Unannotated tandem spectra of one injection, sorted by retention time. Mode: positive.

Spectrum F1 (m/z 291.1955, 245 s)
masses = { 57.0342, 135.0804, 91.0546, 81.0703, 67.0548, 109.0649, 131.0855, 145.1010, 117.0699, 93.0702, 105.0701, 119.0855, 217.1583, 107.0858, 147.0805, 79.0547, 85.0652, 95.0858, 157.1009, 143.0852, 161.0959, 133.1010, 129.0698, 55.0549, 159.1167, 83.0860, 273.1844, 149.0957, 107.0493, 175.1116, 121.0649, 69.0703, 55.0184, 171.1163, 199.1482, 121.1010 };
heights = { 100, 64, 40, 40, 40, 39, 38, 34, 33, 33, 32, 28, 28, 24, 24, 23, 21, 21, 20, 20, 20, 20, 17, 16, 15, 15, 14, 13, 12, 11, 10, 9, 9, 9, 9, 9 };

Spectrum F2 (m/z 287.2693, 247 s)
masses = { 226.2163, 272.0671, 257.0440, 243.0653, 270.2419, 254.0569, 226.0625, 227.2194, 271.0603, 241.0493, 88.0761, 273.0717, 258.0464, 253.0493 };
heights = { 100, 34, 31, 16, 12, 10, 10, 7, 5, 4, 4, 4, 3, 3 };

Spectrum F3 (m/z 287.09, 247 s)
masses = { 226.2163, 287.0909, 272.0674, 257.0441, 243.0648, 254.0571, 226.0621, 271.0599, 270.2428, 241.0491, 273.0708, 255.0644, 253.0492, 258.0477, 227.2200, 225.0548, 88.0760 };
heights = { 100, 78, 77, 66, 30, 23, 17, 16, 10, 9, 8, 6, 6, 5, 5, 4, 2 };

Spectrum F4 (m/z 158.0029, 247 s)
masses = { 106.9922, 125.0026, 97.0079, 128.9508, 78.9975, 55.9351, 115.9642, 135.9453, 117.9596, 74.9381, 146.9612, 102.0916, 90.9481, 107.9507, 72.9376, 153.9559, 76.9335, 88.9689, 114.9719, 133.9743, 117.9351, 158.0027, 63.0027 };
heights = { 100, 90, 27, 22, 19, 18, 17, 11, 10, 7, 6, 5, 4, 3, 3, 3, 3, 3, 3, 2, 2, 2, 2 };

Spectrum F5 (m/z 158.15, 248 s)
masses = { 125.0026, 106.9922, 97.0079, 128.9508, 55.9351, 78.9975, 135.9453, 158.1538, 117.9596, 146.9612, 102.0917, 90.9481, 107.9506, 153.9557, 88.9688, 72.9376, 114.9716, 76.9335, 117.9349, 125.9609, 63.0027 };
heights = { 100, 99, 32, 28, 23, 19, 13, 12, 11, 9, 6, 5, 5, 4, 4, 3, 3, 3, 2, 2, 2 };

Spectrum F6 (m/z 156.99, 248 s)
masses = { 125.0025, 106.9922, 115.9642, 97.0079, 74.9380, 78.9975, 133.9746, 92.9484, 126.9555, 102.0915, 53.9398, 110.0714, 72.9376, 113.9638, 133.9501, 61.0114, 130.0077, 114.9656, 63.0028 };
heights = { 100, 94, 79, 32, 25, 18, 14, 8, 4, 4, 3, 3, 3, 3, 2, 2, 2, 2, 2 };

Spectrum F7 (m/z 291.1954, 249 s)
masses = { 119.0857, 147.0803, 81.0703, 145.1012, 97.1014, 131.0855, 79.0547, 107.0857, 93.0702, 83.0859, 67.0548, 91.0547, 161.0958, 55.0549, 273.1846, 117.0700, 135.0805, 95.0857, 105.0701, 125.0964, 121.0649, 69.0705, 133.1011, 121.1012, 109.1014, 149.0961, 157.1012, 107.0496, 291.1956, 249.1479, 95.0495, 143.0854, 109.0651, 159.1170, 123.0809, 111.0806 };
heights = { 100, 95, 79, 59, 52, 51, 50, 44, 43, 40, 39, 38, 37, 36, 35, 34, 33, 33, 33, 31, 29, 28, 25, 21, 20, 20, 20, 19, 19, 19, 18, 17, 17, 15, 14, 13 };

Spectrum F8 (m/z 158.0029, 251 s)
masses = { 106.9921, 125.0025, 97.0079, 128.9507, 78.9974, 55.9351, 115.9641, 135.9453, 117.9596, 74.9380, 146.9611, 102.0916, 90.9480, 153.9557, 107.9506, 76.9334, 72.9376, 88.9688, 133.9745, 114.9717, 158.0027, 63.0027 };
heights = { 100, 89, 27, 23, 19, 19, 17, 11, 10, 7, 6, 4, 4, 3, 3, 3, 3, 3, 3, 2, 2, 2 };

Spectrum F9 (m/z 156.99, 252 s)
masses = { 125.0025, 106.9922, 115.9642, 97.0079, 74.9380, 78.9975, 133.9746, 92.9484, 126.9554, 102.0917, 72.9377, 113.9637, 53.9398, 130.0084, 110.0714, 114.9654, 133.9502, 116.0050, 148.0181, 63.0027 };
heights = { 100, 93, 91, 31, 27, 17, 15, 9, 4, 3, 3, 3, 3, 3, 2, 2, 2, 2, 2, 2 };

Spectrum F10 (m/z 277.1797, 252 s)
masses = { 137.0595, 81.0703, 111.0442, 95.0858, 109.0650, 138.0629, 93.0703, 67.0548, 69.0704, 107.0857, 135.1169, 161.0959, 147.1166, 133.1010, 121.1010, 175.1113, 119.0855, 79.0547, 151.0753, 109.1013, 149.0960, 55.0181, 163.1119 };
heights = { 100, 11, 10, 6, 5, 5, 5, 5, 4, 4, 4, 4, 4, 4, 3, 3, 3, 3, 3, 2, 2, 2, 2 };

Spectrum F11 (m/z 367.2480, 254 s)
masses = { 149.0233, 151.1118, 177.1272, 71.0861, 81.0704, 161.0964, 99.0807, 93.0703, 67.0550, 177.0546, 91.0547, 107.0857, 95.0860, 133.1015, 105.0339, 183.1855, 105.0702, 107.0495, 79.0548, 275.2013, 69.0704, 119.0858, 83.0858, 131.0854, 159.1171 };
heights = { 100, 12, 10, 10, 7, 6, 6, 5, 5, 4, 4, 4, 3, 3, 3, 3, 3, 3, 3, 3, 3, 3, 3, 3, 3 };

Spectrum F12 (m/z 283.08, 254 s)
masses = { 211.0544, 229.0651, 183.0227, 201.0338, 149.0237, 236.8783, 231.8987, 255.0433, 105.0338, 218.8670, 213.8889, 89.0600, 185.0385, 212.0576, 211.0221, 95.0859, 208.8829, 190.8724, 230.0695, 239.0867, 145.1013, 200.1999 };
heights = { 100, 33, 27, 22, 13, 10, 10, 7, 4, 4, 3, 3, 2, 2, 2, 2, 2, 2, 2, 2, 2, 2 };

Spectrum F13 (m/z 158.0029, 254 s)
masses = { 106.9922, 125.0026, 97.0079, 128.9508, 78.9975, 115.9642, 55.9351, 117.9597, 135.9453, 74.9381, 146.9613, 102.0917, 90.9481, 76.9334, 107.9507, 153.9557, 133.9748, 88.9689, 72.9378, 130.0085, 114.9717, 63.0028 };
heights = { 100, 88, 28, 21, 20, 17, 17, 10, 9, 7, 6, 5, 4, 3, 3, 3, 3, 3, 3, 2, 2, 2 };

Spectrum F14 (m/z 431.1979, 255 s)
masses = { 220.0866, 431.1973, 313.1442, 237.1133, 195.0917, 314.1458, 221.0899 };
heights = { 100, 82, 51, 20, 8, 7, 6 };

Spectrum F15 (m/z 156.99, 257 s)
masses = { 125.0026, 106.9922, 115.9643, 97.0080, 74.9381, 78.9976, 133.9746, 92.9485, 126.9555, 53.9398, 72.9377, 102.0917, 113.9639, 110.0715, 133.9504, 114.9659, 130.0079, 61.0113, 148.0184 };
heights = { 100, 96, 92, 33, 28, 19, 14, 9, 4, 3, 3, 3, 3, 2, 2, 2, 2, 2, 2 };

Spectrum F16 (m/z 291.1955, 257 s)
masses = { 135.0805, 109.0650, 81.0704, 119.0857, 79.0547, 107.0858, 147.0802, 93.0702, 131.0855, 67.0549, 145.1011, 95.0496, 117.0701, 55.0549, 105.0701, 57.0342, 95.0858, 97.1014, 91.0545, 161.0960, 121.0651, 149.0962, 55.0185, 121.1015, 273.1853, 83.0861, 143.0855, 133.1012, 157.1012, 291.1956, 129.0703, 123.0806, 69.0704, 107.0494, 159.1163, 125.0961 };
heights = { 100, 53, 44, 40, 28, 28, 27, 26, 25, 24, 23, 20, 20, 18, 17, 17, 17, 16, 16, 15, 15, 14, 14, 14, 13, 12, 11, 11, 10, 9, 9, 9, 9, 9, 9, 9 };

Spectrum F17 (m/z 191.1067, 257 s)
masses = { 191.1067, 135.0805, 173.0960, 163.1116, 176.0833, 145.1010, 105.9633, 163.0275, 119.0492, 150.9511, 61.0113, 107.0857, 121.0648, 111.0442, 135.1166, 147.0802, 131.0856, 158.0726, 133.1014, 105.0699, 119.0015, 119.0857, 109.1014, 173.1322, 56.9655, 146.9459, 133.0647, 145.0173, 62.0190, 95.0860, 69.0340, 121.1012, 58.0659, 100.9915, 93.0701, 149.0960 };
heights = { 100, 34, 20, 18, 13, 10, 8, 5, 4, 4, 4, 4, 4, 4, 3, 3, 3, 3, 3, 3, 3, 3, 2, 2, 2, 1, 1, 1, 1, 1, 1, 1, 1, 1, 1, 1 };

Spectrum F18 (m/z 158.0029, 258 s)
masses = { 106.9922, 125.0026, 97.0079, 128.9508, 78.9975, 115.9643, 55.9351, 117.9596, 135.9453, 74.9381, 146.9612, 90.9481, 76.9335, 102.0917, 107.9508, 88.9688, 153.9558, 72.9378, 133.9745, 63.0028, 114.9717, 92.9486 };
heights = { 100, 90, 25, 21, 20, 20, 16, 10, 10, 7, 5, 4, 4, 4, 3, 3, 3, 3, 3, 2, 2, 2 };

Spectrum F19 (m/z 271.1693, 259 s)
masses = { 159.0804, 271.1691, 185.0961, 173.0959, 160.0837, 135.0807, 104.0709, 215.1431, 57.0341, 79.0547, 211.1121, 117.0700, 81.0704, 67.0549, 197.0960, 253.1585, 119.0858, 55.0548, 157.1012, 145.1014, 147.0804, 93.0701, 145.0647, 169.1012, 129.0696, 107.0857, 199.1116, 157.0645, 131.0854, 58.0657, 109.1014, 121.0650, 91.0545, 57.0705, 161.0960, 143.0856 };
heights = { 100, 70, 13, 9, 8, 7, 6, 6, 6, 6, 6, 6, 6, 5, 5, 5, 5, 4, 4, 4, 4, 4, 4, 4, 3, 3, 3, 3, 3, 3, 3, 3, 3, 3, 2, 2 };

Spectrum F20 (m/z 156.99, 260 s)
masses = { 125.0026, 106.9922, 115.9642, 97.0079, 74.9381, 78.9975, 133.9746, 92.9485, 126.9554, 72.9377, 113.9637, 110.0716, 53.9398, 102.0916, 133.9498, 61.0113 };
heights = { 100, 96, 93, 31, 28, 18, 16, 9, 4, 3, 3, 3, 3, 2, 2, 2 };

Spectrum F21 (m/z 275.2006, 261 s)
masses = { 275.1997, 147.1166, 133.1011, 105.0700, 119.0853, 81.0702, 107.0857, 93.0702, 79.0548, 91.0542, 159.1165, 95.0859, 145.1012, 121.1013, 55.0548, 161.1324, 131.0857, 67.0547, 257.1897, 83.0860, 69.0704, 173.1319, 109.0651, 88.0760, 256.2630, 106.0861, 107.0494, 135.0801, 149.0961, 208.8823, 135.1168, 157.1013, 117.0699, 239.1778, 146.1054, 57.0705 };
heights = { 100, 92, 81, 74, 60, 39, 35, 34, 33, 32, 28, 28, 28, 27, 23, 22, 22, 21, 19, 19, 17, 10, 9, 9, 9, 9, 9, 8, 8, 8, 8, 8, 7, 7, 6, 6 };

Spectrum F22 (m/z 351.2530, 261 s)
masses = { 147.1167, 259.2054, 133.1011, 119.0857, 93.0702, 135.1167, 161.1324, 81.0704, 107.0857, 121.1012, 105.0702, 95.0858, 79.0546, 67.0547, 91.0544, 149.1323, 175.1481, 185.1322, 159.1165, 171.1168, 131.0854, 241.1951, 145.1011, 109.1013, 173.1322, 71.0859, 55.0548, 83.0858, 69.0704, 57.0703, 157.1012, 57.0340, 99.0806, 199.1477, 143.0857, 163.1117 };
heights = { 100, 91, 85, 76, 74, 72, 67, 67, 65, 60, 57, 49, 48, 44, 41, 38, 38, 32, 32, 29, 28, 27, 27, 24, 24, 18, 17, 11, 10, 10, 10, 9, 9, 9, 9, 7 };

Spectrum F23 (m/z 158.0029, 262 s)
masses = { 106.9922, 125.0025, 97.0079, 115.9642, 128.9507, 78.9975, 55.9351, 117.9596, 135.9453, 74.9380, 146.9612, 102.0916, 133.9745, 90.9481, 107.9507, 76.9334, 153.9556, 72.9376, 88.9689, 130.0080, 114.9717, 92.9484, 158.0029 };
heights = { 100, 99, 29, 21, 20, 18, 17, 11, 10, 8, 5, 4, 4, 3, 3, 3, 3, 3, 3, 3, 3, 2, 2 };

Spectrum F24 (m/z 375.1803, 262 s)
masses = { 81.0339, 95.0493, 251.1429, 143.0860, 121.0653, 279.1369, 93.0703, 297.1487, 145.1011, 189.0910, 233.1336, 109.0651, 171.0803, 223.1112, 81.0702, 67.0548, 105.0700, 195.0813, 261.1278, 169.1009, 161.0960, 173.0970, 119.0860, 147.0804, 159.1169, 209.0958, 145.0645, 207.1171, 253.1244, 183.1173, 296.9542, 183.0788, 185.0955, 325.1422, 107.0862, 121.1015 };
heights = { 100, 38, 18, 10, 10, 9, 5, 5, 5, 5, 5, 5, 5, 4, 4, 4, 4, 4, 3, 3, 3, 3, 3, 3, 3, 3, 3, 3, 3, 3, 3, 3, 3, 3, 3, 3 };

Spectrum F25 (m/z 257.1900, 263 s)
masses = { 121.1013, 257.1898, 199.1479, 173.1323, 157.1010, 135.0804, 159.1168, 119.0857, 239.1793, 171.1166, 213.1635, 143.0855, 145.1012, 107.0858, 109.1015, 183.1167, 215.1789, 201.1270, 197.1324, 93.0702, 95.0859, 105.0701, 169.1009, 133.1008, 131.0854, 187.1113, 137.0961, 122.1046, 187.1485, 149.0959, 81.0702, 197.9740, 69.0705, 135.1169, 214.1702, 200.1517 };
heights = { 100, 49, 48, 28, 24, 17, 17, 17, 16, 15, 15, 14, 14, 14, 13, 13, 13, 11, 10, 10, 10, 9, 9, 9, 9, 7, 7, 6, 6, 5, 5, 5, 5, 5, 5, 5 };

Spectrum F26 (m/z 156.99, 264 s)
masses = { 125.0026, 115.9642, 106.9922, 97.0079, 74.9381, 78.9975, 133.9746, 92.9485, 142.0775, 126.9555, 53.9398, 110.0713, 113.9638, 72.9377, 102.0916, 133.9502 };
heights = { 100, 99, 98, 32, 30, 18, 17, 9, 7, 4, 4, 3, 3, 3, 3, 2 };

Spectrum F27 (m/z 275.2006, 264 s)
masses = { 235.1690, 173.1323, 133.1011, 159.1166, 95.0859, 107.0858, 121.1012, 119.0856, 93.0702, 275.2000, 145.1010, 157.1011, 131.0854, 147.1166, 135.0806, 105.0702, 109.1014, 81.0704, 174.1363, 137.0960, 171.1165, 69.0704, 79.0547, 111.0806, 183.1167, 199.1482, 175.1117, 91.0546, 71.0497, 57.0706, 135.1168, 55.0550, 149.0958, 143.0856, 85.0652, 201.1278 };
heights = { 100, 61, 40, 38, 37, 36, 33, 32, 28, 26, 25, 25, 25, 25, 23, 23, 19, 18, 17, 17, 16, 15, 15, 14, 14, 14, 14, 13, 13, 13, 12, 12, 12, 12, 11, 11 };

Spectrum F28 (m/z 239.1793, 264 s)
masses = { 239.1792, 183.1167, 197.1324, 169.1011, 119.0858, 224.1559, 157.1010, 210.1402, 95.0860, 211.1483, 133.1013, 145.1012, 81.0703, 171.1171, 69.0705, 105.0699, 159.1173, 195.1167, 184.1216, 155.0854, 196.1240, 209.1325, 107.0855, 93.0701, 83.0859, 57.0705, 143.0855, 182.1087, 198.1367, 131.0855, 67.0549, 147.1167, 55.0549, 109.1015, 151.9437, 168.0931 };
heights = { 100, 66, 62, 38, 27, 18, 16, 16, 15, 15, 14, 12, 10, 10, 10, 10, 8, 8, 7, 7, 7, 7, 6, 6, 6, 6, 6, 5, 5, 5, 3, 3, 3, 3, 2, 2 };

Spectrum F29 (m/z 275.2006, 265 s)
masses = { 173.1324, 133.1013, 159.1168, 275.2001, 119.0856, 157.1011, 107.0858, 145.1011, 121.1013, 95.0859, 105.0700, 147.1168, 131.0856, 135.0805, 93.0702, 257.1899, 199.1479, 109.1013, 137.0959, 71.0498, 81.0703, 175.1116, 149.0959, 183.1171, 67.0548, 85.0652, 107.0494, 171.1166, 111.0807, 91.0545, 191.1429, 79.0547, 55.0549, 174.1395, 109.0651, 177.1270 };
heights = { 100, 58, 57, 56, 46, 43, 41, 40, 40, 39, 37, 36, 34, 32, 29, 26, 23, 23, 22, 22, 21, 21, 21, 21, 20, 20, 18, 18, 18, 18, 17, 17, 17, 17, 15, 15 };

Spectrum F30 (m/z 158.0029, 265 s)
masses = { 106.9922, 125.0026, 97.0079, 128.9508, 78.9975, 115.9642, 55.9351, 117.9597, 135.9453, 74.9381, 146.9614, 102.0916, 90.9481, 76.9335, 107.9506, 153.9558, 72.9376, 133.9746, 92.9484, 114.9716, 142.0779, 88.9688, 130.0079 };
heights = { 100, 95, 29, 19, 19, 18, 16, 11, 9, 7, 5, 4, 3, 3, 3, 3, 3, 3, 2, 2, 2, 2, 2 };

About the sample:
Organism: Euphorbiaceae
Instrument: Q-Exactive Plus
Preparation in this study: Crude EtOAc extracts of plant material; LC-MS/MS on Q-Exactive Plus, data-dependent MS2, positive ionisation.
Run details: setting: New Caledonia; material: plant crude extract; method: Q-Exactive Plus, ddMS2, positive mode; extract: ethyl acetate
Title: New Caledonian Euphorbiaceae part2
MassIVE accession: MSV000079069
